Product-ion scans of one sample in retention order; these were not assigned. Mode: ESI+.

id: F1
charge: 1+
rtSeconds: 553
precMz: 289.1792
ProductMz|Int.
109.065|505
145.101|237
151.075|995
201.127|232
213.127|229
229.159|235
231.138|253
243.174|280
271.169|595
289.179|999

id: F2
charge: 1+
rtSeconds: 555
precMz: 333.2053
ProductMz|Int.
107.086|215
121.101|214
159.117|240
213.127|214
273.184|289
287.200|202
297.184|228
315.158|258
315.195|348
333.206|999

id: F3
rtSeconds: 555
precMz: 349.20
ProductMz|Int.
107.085|482
119.085|468
157.101|413
159.116|402
173.132|432
257.154|396
285.184|473
303.195|670
331.190|703
349.199|999

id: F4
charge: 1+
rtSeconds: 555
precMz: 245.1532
ProductMz|Int.
145.101|228
157.101|273
171.117|242
185.096|243
185.132|220
199.148|285
203.107|284
209.153|999
227.143|228
245.153|711

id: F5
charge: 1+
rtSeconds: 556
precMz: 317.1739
ProductMz|Int.
95.085|131
107.086|151
109.101|146
119.085|176
257.153|159
271.169|246
285.148|172
299.163|280
299.200|220
317.173|999

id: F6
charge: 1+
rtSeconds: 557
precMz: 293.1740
ProductMz|Int.
85.065|91
119.085|89
121.101|88
145.101|93
219.138|455
247.169|288
261.148|119
275.164|999
275.199|109
293.174|559

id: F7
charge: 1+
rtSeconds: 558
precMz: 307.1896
ProductMz|Int.
95.085|408
107.085|445
119.085|485
145.101|398
159.117|406
187.111|427
261.184|406
275.164|453
289.179|786
307.189|999

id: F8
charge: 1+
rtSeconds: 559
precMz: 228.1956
ProductMz|Int.
81.070|413
83.086|421
95.085|999
97.101|294
109.101|707
119.085|164
133.101|247
147.117|147
175.148|817
193.158|366

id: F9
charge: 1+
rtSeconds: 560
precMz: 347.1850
ProductMz|Int.
95.085|270
107.085|396
119.085|288
133.101|275
145.101|280
171.117|303
287.164|380
297.208|289
329.174|369
347.184|999

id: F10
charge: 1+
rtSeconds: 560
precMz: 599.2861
ProductMz|Int.
214.160|35
253.133|616
334.192|32
346.191|35
373.235|133
461.352|52
563.384|262
571.290|52
581.276|33
599.284|999

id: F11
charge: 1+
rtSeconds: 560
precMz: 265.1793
ProductMz|Int.
145.101|211
159.117|219
187.111|138
189.127|176
191.106|155
201.164|210
211.148|155
219.174|546
229.159|465
247.169|999

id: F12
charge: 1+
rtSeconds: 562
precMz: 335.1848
ProductMz|Int.
81.070|405
95.085|433
107.085|589
109.101|415
119.085|462
277.143|502
303.158|745
317.174|504
317.210|470
335.184|999
